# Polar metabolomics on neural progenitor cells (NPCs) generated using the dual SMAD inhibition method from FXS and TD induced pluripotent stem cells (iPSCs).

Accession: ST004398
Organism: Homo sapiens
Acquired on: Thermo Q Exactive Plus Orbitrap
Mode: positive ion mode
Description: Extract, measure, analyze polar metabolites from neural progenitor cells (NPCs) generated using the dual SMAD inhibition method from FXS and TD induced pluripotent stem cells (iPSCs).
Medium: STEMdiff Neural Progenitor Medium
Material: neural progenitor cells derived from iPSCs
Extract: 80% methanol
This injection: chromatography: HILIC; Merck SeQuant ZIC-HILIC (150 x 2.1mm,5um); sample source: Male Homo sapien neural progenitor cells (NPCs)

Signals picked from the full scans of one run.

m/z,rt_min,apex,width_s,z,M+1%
220.004,9.77,4.7e4,7,-,-
209.154,9.77,4.4e4,16,-,-
278.910,9.80,1.6e5,16,-,-
219.005,9.80,1.5e5,11,-,-
215.154,9.80,9.3e4,17,-,-
316.894,9.80,8.1e4,16,-,-
373.911,9.80,7.4e4,46,-,-
343.040,9.80,7.0e4,23,-,-
262.907,9.80,6.6e4,17,-,-
154.098,9.80,5.9e4,47,-,-
418.843,9.80,5.5e4,13,-,-
436.342,9.80,4.3e4,37,-,-
167.093,9.80,4.0e4,14,-,-
273.037,9.82,2.8e5,14,-,-
336.105,9.82,1.1e5,11,-,-
313.029,9.82,8.5e4,13,-,-
104.113,9.82,8.1e4,17,-,-
104.118,9.82,8.0e4,11,-,-
104.097,9.82,6.4e4,11,-,-
167.082,9.82,5.8e4,37,-,-
169.086,9.82,5.2e4,14,-,-
258.662,9.82,5.0e4,13,-,-
394.091,9.82,5.0e4,10,-,-
185.117,9.82,4.5e4,16,-,-
168.102,9.82,4.2e4,24,-,-
303.047,9.85,3.1e5,27,-,-
104.111,9.85,2.3e5,11,-,-
276.155,9.85,1.9e5,11,-,-
134.071,9.85,4.8e4,17,-,-
205.004,9.85,4.6e4,9,-,-
197.154,9.85,4.2e4,13,-,-
205.082,9.87,2.9e5,13,-,-
529.987,9.87,2.7e5,23,-,-
455.090,9.87,2.5e5,11,-,-
485.101,9.87,1.2e5,10,-,-
97.028,9.87,9.0e4,9,-,-
551.969,9.87,7.9e4,21,-,-
461.188,9.87,5.0e4,11,-,-
153.066,9.87,4.7e4,33,-,-
171.157,9.87,4.5e4,11,-,-
212.128,9.87,4.3e4,13,-,-
198.027,9.89,4.2e5,9,-,-
725.926,9.89,3.7e5,16,1,22
649.022,9.89,1.3e5,14,-,-
152.071,9.89,7.4e4,202,-,-
647.936,9.89,6.4e4,11,-,-
146.154,9.89,5.6e4,23,-,-
669.918,9.89,4.9e4,14,-,-
184.084,9.89,4.3e4,10,-,-
627.949,9.92,4.8e5,16,1,28
567.970,9.92,1.9e5,19,-,-
567.062,9.92,1.0e5,13,-,-
546.999,9.92,9.6e4,10,-,-
562.155,9.92,8.5e4,10,-,-
186.016,9.92,7.0e4,9,-,-
708.081,9.92,5.6e4,7,-,-
589.951,9.92,5.0e4,14,-,-
324.217,9.92,4.1e4,19,-,-
140.071,9.92,3.8e4,13,-,-
388.181,9.94,1.4e5,16,-,-
553.061,9.94,1.3e5,13,-,-
348.070,9.94,1.0e5,16,-,-
912.004,9.94,9.7e4,9,-,-
747.908,9.94,9.5e4,20,-,-
612.120,9.94,8.5e4,14,-,-
298.114,9.94,7.5e4,7,-,-
618.448,9.94,6.0e4,14,-,-
139.050,9.94,5.9e4,151,-,-
285.200,9.94,5.3e4,54,-,-
560.471,9.94,4.2e4,19,-,-
618.073,9.96,2.4e5,14,-,-
103.062,9.96,7.6e4,20,-,-
359.085,9.96,6.4e4,6,-,-
168.123,9.96,5.5e4,53,-,-
123.081,9.96,5.3e4,16,-,-
298.059,9.96,4.6e4,7,-,-
589.044,9.99,4.1e5,14,1,21
97.029,9.99,1.6e5,10,-,-
426.991,9.99,1.5e5,20,-,-
139.098,9.99,1.3e5,30,-,-
551.953,9.99,8.5e4,13,-,-
450.067,9.99,8.2e4,9,-,-
266.109,9.99,6.3e4,26,-,-
133.097,9.99,4.6e4,19,-,-
174.112,9.99,4.1e4,16,-,-
201.123,9.99,3.7e4,7,-,-
222.116,10.01,5.7e5,70,-,-
144.048,10.01,4.7e5,30,-,-
176.038,10.01,2.9e5,10,-,-
398.068,10.01,2.9e5,11,-,-
262.050,10.01,2.6e5,26,-,-
617.948,10.01,1.8e5,17,-,-
618.323,10.01,9.7e4,11,-,-
611.026,10.01,8.5e4,14,-,-
295.150,10.01,5.7e4,9,-,-
545.959,10.01,5.4e4,13,-,-
290.146,10.01,5.3e4,10,-,-
187.108,10.01,4.9e4,7,-,-
191.066,10.04,5.5e5,11,-,-
205.154,10.04,2.7e5,17,-,-
